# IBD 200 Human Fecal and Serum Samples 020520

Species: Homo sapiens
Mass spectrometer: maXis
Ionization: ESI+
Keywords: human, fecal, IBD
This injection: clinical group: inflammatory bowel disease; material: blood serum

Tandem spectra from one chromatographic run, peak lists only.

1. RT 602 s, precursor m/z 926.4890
184.0745 | 100; 185.0739 | 4; 187.8404 | 4; 305.9805 | 19; 306.9856 | 6
324.9979 | 7; 503.3366 | 6; 721.4844 | 11; 755.5759 | 5; 758.5633 | 99
759.5685 | 29; 760.5690 | 10; 780.5447 | 53; 781.5525 | 12; 782.5480 | 13
880.4755 | 17; 881.4713 | 9; 882.4793 | 5; 923.6006 | 6

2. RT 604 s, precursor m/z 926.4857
86.1001 | 6; 184.0745 | 100; 185.0771 | 6; 305.9745 | 13; 306.9872 | 5
499.2416 | 4; 721.4749 | 4; 756.5881 | 5; 758.5681 | 57; 759.5708 | 39
760.5721 | 6; 761.5741 | 7; 780.5501 | 41; 781.5552 | 20; 782.5721 | 5
880.4623 | 21; 881.4835 | 8

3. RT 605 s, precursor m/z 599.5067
165.0527 | 5; 237.1173 | 8; 262.2572 | 10; 312.2957 | 7; 357.7328 | 6
597.3013 | 6; 597.4852 | 42; 599.5020 | 100

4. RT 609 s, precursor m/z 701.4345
143.1109 | 2; 184.0755 | 23; 311.1507 | 2; 364.2788 | 2; 402.2286 | 2
407.9183 | 2; 411.1110 | 3; 613.5624 | 4; 641.5524 | 2; 697.4821 | 2
697.5760 | 3; 698.5662 | 6; 699.5861 | 10; 701.4292 | 100

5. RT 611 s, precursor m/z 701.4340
89.0625 | 4; 181.0835 | 6; 184.0751 | 49; 209.0788 | 4; 307.1632 | 5
351.1908 | 4; 697.5717 | 8; 698.4916 | 4; 698.8684 | 7; 698.9784 | 8
699.3496 | 5; 699.5465 | 12; 701.4278 | 100

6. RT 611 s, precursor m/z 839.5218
86.0976 | 6; 146.9849 | 6; 184.0743 | 100; 185.0810 | 10; 575.5053 | 6
597.4860 | 11; 652.5273 | 4; 721.4767 | 11; 722.4749 | 6; 776.5934 | 4
780.5468 | 59; 781.5490 | 21; 782.5461 | 10; 783.5327 | 4; 835.5885 | 7
835.6460 | 5; 836.6145 | 18; 837.6116 | 11; 837.6818 | 5

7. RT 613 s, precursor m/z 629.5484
123.1177 | 7; 153.1303 | 5; 251.1004 | 5; 262.2538 | 6; 355.0718 | 7
474.4434 | 6; 626.5167 | 14; 627.4169 | 5; 627.5274 | 46; 629.5431 | 100

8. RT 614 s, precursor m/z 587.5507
197.0786 | 6; 323.1553 | 6; 549.4372 | 6; 558.0089 | 7; 584.4938 | 9
585.2159 | 7; 585.3978 | 8; 585.4915 | 16; 587.5452 | 100

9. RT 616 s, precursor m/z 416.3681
123.0833 | 8; 150.0679 | 31; 151.0759 | 100; 152.0828 | 11; 164.0827 | 4
177.0876 | 6; 191.1086 | 19; 192.1090 | 6; 416.3630 | 14

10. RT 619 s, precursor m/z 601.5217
83.0887 | 7; 109.1010 | 5; 124.0826 | 6; 299.1272 | 6; 311.1423 | 6
598.5253 | 29; 599.3029 | 7; 599.4672 | 8; 599.5364 | 100; 601.5206 | 72

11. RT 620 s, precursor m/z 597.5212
124.0870 | 28; 221.1162 | 14; 309.1337 | 11; 325.1607 | 12; 411.2094 | 10
595.2972 | 12; 595.3674 | 23; 595.5822 | 14; 597.5214 | 100

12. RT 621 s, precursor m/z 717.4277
184.0754 | 100; 185.0756 | 5; 293.1765 | 4; 337.2732 | 4; 346.2257 | 4
443.1968 | 5; 497.2780 | 43; 498.2807 | 12; 577.5155 | 38; 578.5204 | 9
713.5919 | 11; 714.6002 | 7; 715.3728 | 5; 715.6006 | 18

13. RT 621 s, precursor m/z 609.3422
117.9655 | 9; 123.0426 | 9; 124.0887 | 5; 165.0515 | 8; 195.0990 | 7
251.1245 | 6; 268.3002 | 8; 451.2382 | 6; 467.2688 | 5; 549.3177 | 6
606.3998 | 6; 607.2560 | 8; 607.4398 | 8; 609.3391 | 100

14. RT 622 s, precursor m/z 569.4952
109.1026 | 5; 123.0440 | 13; 137.0600 | 5; 197.0864 | 5; 283.2680 | 4
566.4147 | 5; 567.2765 | 5; 567.3484 | 5; 567.4711 | 7; 569.4878 | 100

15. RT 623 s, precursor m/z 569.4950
123.0439 | 6; 169.0515 | 5; 179.0703 | 12; 182.1050 | 6; 189.1601 | 6
191.0762 | 6; 197.1381 | 6; 251.1256 | 7; 267.1181 | 7; 282.2816 | 7
284.2935 | 7; 293.1350 | 6; 354.1623 | 6; 567.2361 | 8; 567.2968 | 7
567.4752 | 15; 569.4895 | 100

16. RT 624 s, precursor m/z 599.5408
124.0883 | 24; 125.0918 | 5; 139.0784 | 2; 164.9885 | 3; 195.1018 | 3
211.0953 | 2; 324.1462 | 2; 493.2743 | 2; 596.5054 | 18; 597.2722 | 2
597.4347 | 4; 597.5133 | 23; 599.5344 | 100

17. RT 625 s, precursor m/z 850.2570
184.0729 | 23; 223.0643 | 22; 267.0011 | 8; 281.0533 | 12; 297.0810 | 17
299.0611 | 10; 343.0194 | 6; 355.0679 | 100; 356.0706 | 32; 357.0753 | 11
359.0292 | 21; 360.0272 | 7; 371.1011 | 52; 372.1043 | 26; 429.0867 | 30
430.0852 | 19; 431.0927 | 20; 432.0865 | 7; 445.1194 | 15; 446.1165 | 14
502.3230 | 8; 505.1068 | 6; 597.4833 | 8; 721.4666 | 16; 722.4739 | 11
780.5499 | 58; 781.5395 | 13; 782.5667 | 6

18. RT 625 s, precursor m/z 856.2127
124.0874 | 6; 184.0756 | 29; 223.0637 | 4; 277.9693 | 5; 282.0494 | 5
299.0598 | 7; 305.9758 | 6; 341.0113 | 5; 355.0700 | 20; 356.0674 | 16
357.0738 | 18; 359.0260 | 6; 371.1111 | 4; 372.1002 | 9; 373.0993 | 11
374.0977 | 8; 429.0866 | 7; 459.4958 | 5; 558.2629 | 5; 852.6440 | 8
853.5542 | 9; 853.6628 | 12; 854.4954 | 6; 856.2003 | 100

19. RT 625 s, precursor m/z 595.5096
73.0489 | 12; 124.0491 | 12; 124.0896 | 45; 153.1647 | 19; 165.0553 | 11
177.0936 | 11; 181.0847 | 10; 223.0989 | 11; 279.1260 | 14; 291.1595 | 10
295.1511 | 10; 310.2990 | 10; 593.4835 | 22; 595.5056 | 100

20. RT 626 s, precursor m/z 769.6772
184.0754 | 100; 185.0787 | 5; 194.9975 | 8; 195.9981 | 5; 197.0087 | 4
625.5046 | 7; 627.5338 | 8; 628.5364 | 6; 769.6680 | 38

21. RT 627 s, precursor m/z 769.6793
179.0049 | 8; 184.0746 | 100; 185.0783 | 6; 627.5358 | 10; 628.5346 | 5
767.6049 | 5

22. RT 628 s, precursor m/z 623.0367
289.9448 | 4; 290.9272 | 4; 331.9585 | 5; 351.9548 | 5; 393.9691 | 17
413.9773 | 6; 415.9686 | 15; 455.9819 | 12; 475.9886 | 9; 477.9859 | 41
540.0045 | 95; 541.0153 | 7; 558.0195 | 25; 623.0292 | 100

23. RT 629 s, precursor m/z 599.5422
95.0931 | 2; 101.0591 | 2; 124.0892 | 30; 181.0840 | 2; 235.1311 | 2
237.1190 | 2; 239.0908 | 2; 241.1465 | 2; 253.1098 | 3; 307.1069 | 2
596.5008 | 3; 597.3120 | 3; 597.5139 | 5; 599.5346 | 100

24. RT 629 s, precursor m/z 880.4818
113.1021 | 5; 184.0780 | 6; 305.9818 | 100; 306.9866 | 16; 307.9808 | 6
502.3278 | 4; 575.5013 | 5; 619.0063 | 4; 809.5837 | 8; 877.5836 | 6
878.4700 | 11; 878.6840 | 10; 880.4706 | 87

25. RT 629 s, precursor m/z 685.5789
184.0728 | 5; 311.1588 | 5; 323.1455 | 5; 349.1602 | 5; 384.1644 | 4
441.1970 | 4; 483.2206 | 4; 668.5490 | 4; 682.3405 | 4; 682.4830 | 6
682.5876 | 4; 683.2871 | 5; 683.3399 | 6; 683.4220 | 11; 683.5014 | 6
683.5547 | 28; 685.5700 | 100

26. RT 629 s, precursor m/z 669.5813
123.0451 | 5; 124.0862 | 9; 125.0954 | 5; 179.1053 | 8; 337.1628 | 5
611.5688 | 8; 666.5474 | 12; 667.3378 | 7; 667.4011 | 5; 667.4725 | 5
667.5614 | 32; 669.5749 | 100

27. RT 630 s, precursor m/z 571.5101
123.0425 | 2; 195.1113 | 1; 197.0780 | 1; 208.1143 | 1; 237.1038 | 1
308.1595 | 1; 419.2086 | 1; 569.2901 | 1; 569.3496 | 1; 569.4366 | 1
569.4883 | 14; 569.5544 | 1; 571.5054 | 100

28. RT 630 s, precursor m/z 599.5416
124.0856 | 7; 181.0853 | 5; 235.1341 | 4; 312.3238 | 4; 367.1667 | 5
541.4644 | 5; 596.5110 | 15; 596.5886 | 4; 597.2811 | 7; 597.3198 | 11
597.5197 | 13; 599.5352 | 100

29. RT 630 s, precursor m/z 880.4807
135.1211 | 4; 146.9840 | 5; 184.0778 | 9; 192.1341 | 5; 303.9876 | 8
305.9807 | 100; 306.9793 | 15; 307.9819 | 10; 321.0007 | 5; 341.1685 | 5
575.5002 | 5; 576.5078 | 7; 778.5308 | 5; 809.5764 | 6; 877.5733 | 8
878.4713 | 10; 880.4751 | 98

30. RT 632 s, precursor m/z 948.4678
125.0364 | 5; 597.4921 | 12; 721.4703 | 29; 722.4659 | 11; 780.5458 | 100
781.5507 | 48; 781.6400 | 6; 782.5588 | 25; 783.5543 | 9; 944.6913 | 5

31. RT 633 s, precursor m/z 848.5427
184.0734 | 13; 339.1497 | 5; 478.3312 | 9; 502.3317 | 5; 576.5106 | 6
597.4883 | 19; 598.4874 | 6; 599.4907 | 5; 721.4819 | 16; 722.4767 | 15
780.5491 | 100; 781.5479 | 30; 782.5475 | 17; 845.6435 | 6; 846.5379 | 4

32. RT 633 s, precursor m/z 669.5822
123.0448 | 10; 177.0878 | 5; 181.0852 | 9; 195.1414 | 5; 236.1351 | 4
237.1082 | 5; 253.1060 | 5; 264.2714 | 4; 278.2774 | 6; 323.1445 | 6
369.1951 | 5; 439.2116 | 5; 502.4700 | 5; 529.3902 | 5; 607.3972 | 5
629.3749 | 13; 630.3732 | 7; 648.6340 | 6; 667.3481 | 7; 667.5597 | 25
669.5756 | 100

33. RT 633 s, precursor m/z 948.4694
597.4812 | 9; 721.4734 | 14; 722.4781 | 7; 780.5477 | 100; 781.5468 | 41
782.5484 | 16; 832.5806 | 5

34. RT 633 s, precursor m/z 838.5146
123.0420 | 7; 146.9820 | 17; 184.0744 | 100; 237.1105 | 5; 247.1822 | 5
318.8529 | 6; 575.4982 | 20; 576.5201 | 6; 597.4842 | 17; 598.4935 | 6
630.5403 | 6; 651.5234 | 23; 652.5486 | 10; 653.6193 | 5; 721.4725 | 30
722.4879 | 9; 775.5203 | 10; 776.5220 | 12; 780.5452 | 84; 781.5496 | 27
782.5540 | 13; 784.5706 | 5; 834.5856 | 32; 834.6781 | 8; 835.5942 | 20
835.6703 | 9; 836.6120 | 11

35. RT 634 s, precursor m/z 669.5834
123.0416 | 5; 123.0830 | 3; 124.0888 | 11; 209.0759 | 4; 293.1388 | 4
381.1468 | 4; 559.4409 | 3; 629.3816 | 3; 667.5526 | 16; 669.5740 | 100

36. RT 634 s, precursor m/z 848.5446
146.9846 | 9; 184.0739 | 11; 185.0771 | 7; 245.1623 | 5; 275.9735 | 5
355.0715 | 5; 381.1913 | 6; 502.3333 | 6; 504.3313 | 5; 597.4864 | 22
598.4948 | 12; 721.4775 | 17; 722.4794 | 9; 723.4755 | 6; 753.0963 | 5
780.5487 | 100; 781.5499 | 47; 782.5610 | 13; 783.5637 | 9; 845.6820 | 7

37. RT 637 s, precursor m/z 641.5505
353.1835 | 4; 583.5121 | 4; 623.6179 | 5; 638.5223 | 4; 639.3237 | 9
639.4551 | 6; 641.5421 | 100

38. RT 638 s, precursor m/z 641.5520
161.0975 | 4; 179.0689 | 4; 181.0843 | 4; 184.0719 | 5; 197.0807 | 5
209.0773 | 7; 282.2766 | 10; 283.2712 | 5; 318.2967 | 8; 323.1360 | 4
339.1436 | 4; 584.5186 | 5; 639.3361 | 7; 639.4014 | 6; 639.5212 | 19
641.5428 | 100

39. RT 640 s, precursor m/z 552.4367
105.0738 | 6; 107.0873 | 6; 119.0897 | 12; 121.1053 | 8; 135.0830 | 4
142.9355 | 6; 145.1014 | 8; 157.1059 | 6; 163.0764 | 4; 171.1182 | 5
185.1340 | 8; 187.1480 | 7; 191.0669 | 5; 197.1312 | 6; 199.1484 | 4
213.1637 | 5; 225.1652 | 5; 237.1142 | 5; 254.2051 | 5; 267.1169 | 5
281.1370 | 4; 298.3497 | 7; 311.1393 | 6; 336.1859 | 5; 385.1978 | 4
460.3614 | 4; 549.2860 | 4; 550.6247 | 100

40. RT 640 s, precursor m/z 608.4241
137.1327 | 9; 151.1459 | 8; 193.0796 | 6; 235.0979 | 6; 253.1010 | 7
266.2937 | 7; 277.0964 | 6; 293.1669 | 6; 351.2138 | 7; 356.0925 | 6
451.2276 | 7; 605.2794 | 7; 605.3779 | 8; 605.4177 | 13; 605.4528 | 15
606.3787 | 12; 608.4169 | 100

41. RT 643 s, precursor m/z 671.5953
237.1098 | 6; 295.1194 | 5; 338.3466 | 6; 385.1747 | 6; 611.5386 | 11
613.5599 | 7; 668.3925 | 6; 668.5631 | 18; 669.3812 | 5; 669.4775 | 9
669.5743 | 100; 669.7054 | 6; 671.5916 | 68

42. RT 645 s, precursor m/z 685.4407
181.0843 | 34; 251.1290 | 25; 271.1320 | 24; 330.1656 | 26; 595.4935 | 29
627.5235 | 45; 681.5667 | 38; 683.2975 | 29; 683.3644 | 31; 683.4311 | 47
683.5543 | 100

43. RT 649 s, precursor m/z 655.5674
150.0680 | 6; 219.0630 | 6; 239.1310 | 5; 293.1698 | 7; 295.1503 | 6
369.1845 | 6; 587.5113 | 7; 595.3542 | 6; 613.5375 | 6; 652.5432 | 11
653.3293 | 6; 653.5400 | 54; 655.5590 | 100

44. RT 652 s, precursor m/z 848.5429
86.0986 | 4; 146.9820 | 14; 184.0714 | 5; 575.5077 | 6; 597.4803 | 13
598.4879 | 10; 721.4736 | 36; 722.4785 | 18; 723.4825 | 4; 780.5442 | 100
781.5539 | 50; 782.5543 | 18; 783.5598 | 8

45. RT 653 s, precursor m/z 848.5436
146.9820 | 17; 597.4842 | 23; 598.4838 | 9; 599.4918 | 5; 721.4717 | 40
722.4791 | 14; 723.4827 | 8; 780.5446 | 100; 781.5496 | 51; 782.5591 | 20
783.5464 | 6

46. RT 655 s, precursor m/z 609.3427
193.0836 | 82; 251.0884 | 79; 267.1168 | 41; 307.1517 | 40; 309.1319 | 48
337.1600 | 49; 347.1491 | 58; 349.1651 | 50; 354.9571 | 41; 359.1818 | 47
409.2125 | 42; 606.4257 | 100; 607.3019 | 70; 607.5065 | 67

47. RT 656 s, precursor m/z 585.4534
111.1204 | 29; 123.0428 | 81; 132.9840 | 26; 181.0866 | 46; 197.0738 | 26
237.0661 | 33; 295.1170 | 40; 323.1525 | 28; 529.3831 | 72; 558.0042 | 28
582.2675 | 27; 582.3278 | 43; 583.2380 | 27; 583.3092 | 49; 583.4993 | 100

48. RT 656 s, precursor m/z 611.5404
165.0560 | 4; 209.0752 | 4; 221.1147 | 4; 235.1238 | 5; 238.1144 | 6
293.1316 | 4; 309.1644 | 4; 323.1434 | 7; 541.4838 | 4; 608.5208 | 5
609.3359 | 63; 609.5148 | 11; 611.5343 | 100

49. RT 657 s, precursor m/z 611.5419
137.0580 | 10; 177.0925 | 4; 195.1009 | 5; 209.0796 | 4; 235.1373 | 4
261.1449 | 4; 265.0981 | 4; 309.1313 | 4; 325.1287 | 5; 337.1617 | 5
591.0148 | 4; 608.3178 | 7; 608.3798 | 8; 609.3345 | 100; 609.5136 | 6
611.5337 | 91

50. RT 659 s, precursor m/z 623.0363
123.0394 | 7; 195.1064 | 7; 249.1078 | 6; 265.1088 | 6; 267.1169 | 6
269.9367 | 7; 287.9455 | 6; 289.9452 | 7; 323.1461 | 8; 331.9467 | 6
351.9519 | 10; 352.9427 | 6; 371.9688 | 9; 393.9692 | 22; 413.9746 | 12
415.9701 | 8; 455.9843 | 8; 475.9865 | 13; 477.9857 | 49; 539.9992 | 95
558.0135 | 16; 619.4943 | 6; 620.4000 | 7; 620.4362 | 11; 621.2927 | 7
621.3475 | 10; 621.4362 | 8; 623.0277 | 100

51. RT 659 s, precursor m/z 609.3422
123.0383 | 7; 181.0845 | 8; 211.0579 | 6; 238.1178 | 6; 271.1190 | 5
293.1697 | 5; 323.1435 | 6; 365.1699 | 5; 379.1925 | 6; 607.3187 | 11
607.4089 | 6; 609.3347 | 100
